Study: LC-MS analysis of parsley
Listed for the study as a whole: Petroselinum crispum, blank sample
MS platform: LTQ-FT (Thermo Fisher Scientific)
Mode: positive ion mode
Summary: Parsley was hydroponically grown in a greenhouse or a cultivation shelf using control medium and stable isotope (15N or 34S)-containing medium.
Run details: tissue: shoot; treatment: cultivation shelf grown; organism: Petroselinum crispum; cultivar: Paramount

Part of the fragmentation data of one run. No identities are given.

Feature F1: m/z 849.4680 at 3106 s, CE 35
[433.2782; 47 | 519.4823; 82 | 537.5515; 25 | 541.2117; 98 | 583.3722; 100 | 601.3916; 64 | 630.3679; 35 | 673.1924; 71 | 779.6441; 23]

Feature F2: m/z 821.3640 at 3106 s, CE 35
[435.4356; 22 | 541.3083; 64 | 573.4289; 30 | 644.2366; 42 | 756.4821; 100 | 789.2427; 80 | 803.7833; 56]

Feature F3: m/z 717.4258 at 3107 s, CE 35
[229.1581; 18 | 271.2513; 78 | 272.2654; 71 | 297.0806; 20 | 317.1528; 39 | 334.1994; 12 | 528.6631; 41 | 575.5880; 48 | 583.5113; 30 | 584.2734; 19 | 585.1255; 40 | 669.7151; 72 | 681.3172; 55 | 688.4052; 37 | 699.0109; 48 | 699.6859; 100]

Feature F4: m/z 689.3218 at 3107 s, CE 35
[218.9730; 6 | 270.1750; 100 | 362.7621; 20 | 438.4003; 9 | 457.1039; 9 | 464.2021; 20 | 468.2354; 29 | 477.2441; 84 | 521.6134; 10 | 599.6633; 14 | 603.2282; 24 | 617.2045; 19 | 631.3459; 39 | 634.4532; 78 | 645.7889; 22 | 646.5922; 22 | 673.5225; 15]

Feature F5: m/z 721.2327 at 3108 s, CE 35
[271.1242; 100 | 272.2033; 1 | 433.1578; 41 | 557.5223; 1 | 559.3512; 11 | 667.2156; 1 | 702.1785; 2 | 703.1595; 1]

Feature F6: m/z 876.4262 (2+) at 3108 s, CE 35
[382.1565; 32 | 421.3707; 36 | 457.2274; 8 | 560.6889; 14 | 627.4152; 44 | 639.3122; 38 | 652.1690; 35 | 713.4605; 50 | 743.4747; 26 | 746.6219; 12 | 758.7572; 8 | 859.7245; 30 | 1247.6317; 100]

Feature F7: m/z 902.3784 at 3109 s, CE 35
[317.1611; 15 | 437.9971; 24 | 447.2126; 8 | 478.3397; 100 | 556.3785; 30 | 614.7664; 24 | 675.7241; 27 | 703.4741; 40 | 709.4758; 38 | 739.7433; 25 | 755.6423; 40 | 766.6815; 22 | 770.3361; 29 | 780.6369; 22 | 791.0087; 36 | 816.5444; 59 | 826.4280; 23 | 842.8120; 16 | 857.0997; 33 | 883.4467; 23 | 884.5369; 50]

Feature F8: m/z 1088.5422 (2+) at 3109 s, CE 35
[530.9742; 11 | 534.2812; 31 | 588.6252; 37 | 760.8301; 19 | 794.2998; 40 | 816.2626; 23 | 831.6652; 77 | 912.8799; 9 | 921.7123; 10 | 926.6082; 34 | 983.5590; 49 | 1070.5537; 10 | 1359.3719; 76 | 1432.2406; 35 | 1626.0356; 100]

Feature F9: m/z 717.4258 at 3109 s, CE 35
[283.9125; 21 | 329.3524; 21 | 410.8496; 29 | 427.4450; 100 | 476.1960; 63 | 631.3141; 46 | 639.5941; 58 | 669.5362; 23 | 685.2047; 42]

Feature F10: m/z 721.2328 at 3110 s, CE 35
[271.0966; 100 | 272.1760; 34 | 283.1720; 1 | 313.2786; 2 | 415.2414; 1 | 433.0970; 47 | 434.0909; 21 | 541.3019; 1 | 557.2101; 2 | 558.4277; 2 | 559.2654; 13 | 560.3012; 9 | 601.3713; 1 | 675.4675; 1 | 703.3557; 3 | 704.3235; 3]

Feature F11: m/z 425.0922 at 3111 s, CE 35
[126.9951; 3 | 144.9832; 2 | 158.9710; 2 | 230.9935; 30 | 242.8656; 4 | 247.1494; 2 | 249.0807; 15 | 261.0431; 6 | 266.9998; 2 | 273.1060; 6 | 284.7750; 3 | 303.1172; 19 | 320.7248; 9 | 363.1390; 2 | 366.4168; 3 | 371.0243; 5 | 380.2494; 8 | 389.2225; 37 | 392.0489; 2 | 405.2165; 4 | 406.2823; 40 | 407.0333; 100]

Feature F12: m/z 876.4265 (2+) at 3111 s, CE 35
[301.0596; 43 | 449.9496; 15 | 477.2957; 33 | 497.9702; 28 | 520.3787; 14 | 550.9717; 90 | 569.9209; 15 | 616.2406; 27 | 622.5552; 20 | 628.4941; 39 | 652.3945; 13 | 685.5321; 31 | 714.5441; 31 | 733.3865; 32 | 744.7413; 27 | 845.6983; 20 | 847.3343; 36 | 857.7272; 62 | 858.5032; 15 | 863.1600; 100 | 1145.2230; 21 | 1147.7126; 15]
